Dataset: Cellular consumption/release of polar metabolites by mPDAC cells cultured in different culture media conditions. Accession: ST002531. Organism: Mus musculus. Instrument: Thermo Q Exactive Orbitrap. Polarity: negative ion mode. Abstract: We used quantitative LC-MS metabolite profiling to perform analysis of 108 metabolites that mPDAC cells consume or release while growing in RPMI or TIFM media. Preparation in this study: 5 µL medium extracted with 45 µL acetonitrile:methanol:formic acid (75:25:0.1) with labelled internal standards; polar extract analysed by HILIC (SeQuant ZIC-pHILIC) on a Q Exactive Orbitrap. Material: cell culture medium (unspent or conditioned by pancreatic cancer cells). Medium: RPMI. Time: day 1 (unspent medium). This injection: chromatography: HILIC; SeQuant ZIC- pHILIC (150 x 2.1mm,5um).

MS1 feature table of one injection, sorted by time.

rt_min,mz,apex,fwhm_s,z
9.36,94.978,1.1e5,14,-
9.36,215.057,7.8e4,28,-
9.36,83.014,6.3e4,6,-
9.36,213.066,4.7e4,22,-
9.36,138.035,3.8e4,9,-
9.36,244.967,3.5e4,14,-
9.36,306.102,3.3e4,8,-
9.36,99.418,3.0e4,40,-
9.38,190.040,8.4e4,11,-
9.38,423.936,5.4e4,18,-
9.38,159.080,5.3e4,14,-
9.38,155.060,3.1e4,15,-
9.38,70.628,2.6e4,11,-
9.40,212.023,1.1e5,11,-
9.40,159.532,1.1e5,16,-
9.40,553.838,6.4e4,8,-
9.40,184.063,3.8e4,7,-
9.40,90.031,3.0e4,25,-
9.40,88.787,2.9e4,7,-
9.40,124.002,2.7e4,9,-
9.42,74.025,8.6e4,8,-
9.42,206.058,5.2e4,41,-
9.42,302.130,4.4e4,13,-
9.42,356.110,3.0e4,6,-
9.44,176.045,9.1e4,12,-
9.44,180.068,2.9e4,11,-
9.44,105.986,2.6e4,13,-
9.46,340.148,1.6e5,15,-
9.46,215.004,1.4e5,8,-
9.46,215.061,1.3e5,24,-
9.46,215.010,6.6e4,21,-
9.46,116.929,6.3e4,20,-
9.46,214.076,4.9e4,11,-
9.46,217.059,3.8e4,12,-
9.46,506.348,3.3e4,7,-
9.46,276.933,2.7e4,11,-
9.46,96.168,2.3e4,7,-
9.47,159.535,9.8e4,5,-
9.47,134.037,7.6e4,14,-
9.47,132.924,6.2e4,27,-
9.47,159.540,4.0e4,13,-
9.47,129.040,3.6e4,13,-
9.47,205.874,3.2e4,18,-
9.47,119.947,3.2e4,27,-
9.47,74.221,2.5e4,27,-
9.49,215.020,2.1e5,26,-
9.49,217.016,6.7e4,11,-
9.49,174.018,4.4e4,8,-
9.49,256.238,4.2e4,15,-
9.49,115.968,3.4e4,9,-
9.51,129.020,1.9e5,13,-
9.51,326.125,7.9e4,13,-
9.51,402.089,4.9e4,11,-
9.51,215.082,3.1e4,8,-
9.51,109.239,3.0e4,31,-
9.51,145.032,2.9e4,9,-
9.53,83.014,9.5e4,8,-
9.53,462.100,8.7e4,18,-
9.53,113.000,4.8e4,28,-
9.53,224.305,4.0e4,6,-
9.53,256.745,3.9e4,8,-
9.53,195.081,3.7e4,13,-
9.53,138.009,3.0e4,8,-
9.53,85.188,2.3e4,7,-
9.55,215.005,1.5e5,5,-
9.55,179.048,1.1e5,11,-
9.55,125.002,6.9e4,13,-
9.55,94.972,5.4e4,23,-
9.55,118.981,4.9e4,22,-
9.55,215.117,4.7e4,29,-
9.55,99.009,4.0e4,18,-
9.55,122.026,3.7e4,16,-
9.55,145.052,3.6e4,8,-
9.55,138.020,3.6e4,8,-
9.55,195.052,3.3e4,8,-
9.55,201.636,2.9e4,31,-
9.55,104.004,2.9e4,11,-
9.55,94.969,2.8e4,7,-
9.55,179.077,2.7e4,8,-
9.57,141.992,9.3e4,15,-
9.57,159.534,9.0e4,19,-
9.57,424.071,7.9e4,8,-
9.57,87.046,7.8e4,6,-
9.57,553.885,6.6e4,8,-
9.57,299.100,5.7e4,14,-
9.57,159.595,4.6e4,16,-
9.57,135.046,4.6e4,21,-
9.57,271.409,3.7e4,6,-
9.57,250.849,3.7e4,9,-
9.57,245.160,3.7e4,33,-
9.57,85.192,3.4e4,6,-
9.59,268.097,1.6e5,11,-
9.59,276.104,1.0e5,13,-
9.59,215.051,9.7e4,14,-
9.59,142.997,7.8e4,16,-
9.59,335.070,6.0e4,7,-
9.59,332.099,5.7e4,11,-
9.59,159.593,5.1e4,22,-
9.59,107.036,5.0e4,22,-
9.59,184.074,4.9e4,18,-
9.59,586.764,4.6e4,29,-
9.59,88.041,4.5e4,14,-
9.59,541.074,4.4e4,15,-
9.59,261.061,4.1e4,11,-
9.59,171.029,4.1e4,9,-
9.59,287.174,3.6e4,19,-
9.59,264.924,3.4e4,9,-
9.59,471.082,3.2e4,14,-
9.59,395.754,3.2e4,9,-
9.59,85.217,3.1e4,7,-
9.59,159.067,3.0e4,13,-
9.59,188.416,2.9e4,11,-
9.59,111.008,2.3e4,9,-
9.59,84.871,2.3e4,11,-
9.61,201.040,2.0e5,22,-
9.61,123.049,1.6e5,18,-
9.61,215.066,9.6e4,23,-
9.61,245.030,8.8e4,13,-
9.61,132.039,8.2e4,22,-
9.61,215.000,6.2e4,15,-
9.61,214.993,5.4e4,13,-
9.61,94.989,4.6e4,21,-
9.61,156.983,2.9e4,11,-
9.63,150.050,7.3e4,9,-
9.63,168.838,5.2e4,5,-
9.63,316.137,4.9e4,9,-
9.65,264.074,2.1e5,31,-
9.65,179.051,1.5e5,12,-
9.65,239.025,1.2e5,23,-
9.65,194.047,9.6e4,14,-
9.65,165.042,8.6e4,11,-
9.65,73.030,8.0e4,18,-
9.65,282.067,7.0e4,19,-
9.65,360.013,6.2e4,29,-
9.65,321.083,5.9e4,20,-
9.65,90.019,5.1e4,16,-
9.65,148.992,4.8e4,13,-
9.65,112.041,3.9e4,15,-
9.65,79.105,3.0e4,26,-
9.65,289.052,2.9e4,11,-
9.65,127.898,2.8e4,12,-
9.65,143.072,2.5e4,9,-
9.67,204.058,1.5e5,31,-
9.67,153.018,1.2e5,22,-
9.67,72.018,6.9e4,18,-
9.67,97.030,6.3e4,25,-
9.67,569.155,6.1e4,15,-
9.67,523.380,5.6e4,36,-
9.67,203.019,5.3e4,16,-
9.67,423.942,4.8e4,8,-
9.67,99.009,3.7e4,8,-
9.67,389.090,3.7e4,7,-
9.67,264.920,2.9e4,32,-
9.67,98.814,2.8e4,14,-
9.69,225.063,1.1e5,25,-
9.69,215.005,8.8e4,12,-
9.69,136.053,8.5e4,19,-
9.69,127.051,8.0e4,7,-
9.69,257.035,4.5e4,25,-
9.69,98.822,4.3e4,9,-
9.69,362.010,4.3e4,15,-
9.69,277.035,4.1e4,19,-
9.69,99.046,4.1e4,25,-
9.69,263.053,3.8e4,14,-
9.69,119.313,3.5e4,25,-
9.69,85.205,3.3e4,11,-
9.69,82.637,2.9e4,28,-
9.69,78.090,2.9e4,21,-
9.69,121.235,2.9e4,22,-
9.69,124.002,2.7e4,8,-
9.69,444.089,2.7e4,13,-
9.71,105.039,2.0e5,23,-
9.71,149.056,1.3e5,23,-
9.71,83.014,1.2e5,15,-
9.71,445.086,1.1e5,12,-
9.71,162.539,3.3e4,46,-
9.71,175.063,2.8e4,11,-
9.71,93.007,2.6e4,13,-
9.73,123.049,1.9e5,11,-
9.73,553.192,1.4e5,18,-
9.73,347.110,1.3e5,8,-
9.73,74.024,1.1e5,23,-
9.73,535.159,1.0e5,7,-
9.73,89.028,5.7e4,11,-
9.73,552.195,4.7e4,12,-
9.73,278.983,4.1e4,28,-
9.73,224.285,3.8e4,9,-
9.73,284.033,3.7e4,14,-
9.73,133.802,2.8e4,18,-
9.75,179.050,1.3e5,21,-
9.75,356.092,1.3e5,13,-
9.75,372.132,1.2e5,20,-
9.75,75.009,1.2e5,31,-
9.75,115.041,9.6e4,47,-
9.75,227.067,8.6e4,8,-
9.75,85.013,8.3e4,47,-
9.75,385.119,8.0e4,12,-
9.75,239.067,6.7e4,11,-
9.75,249.049,5.0e4,7,-
9.75,166.063,4.0e4,8,-
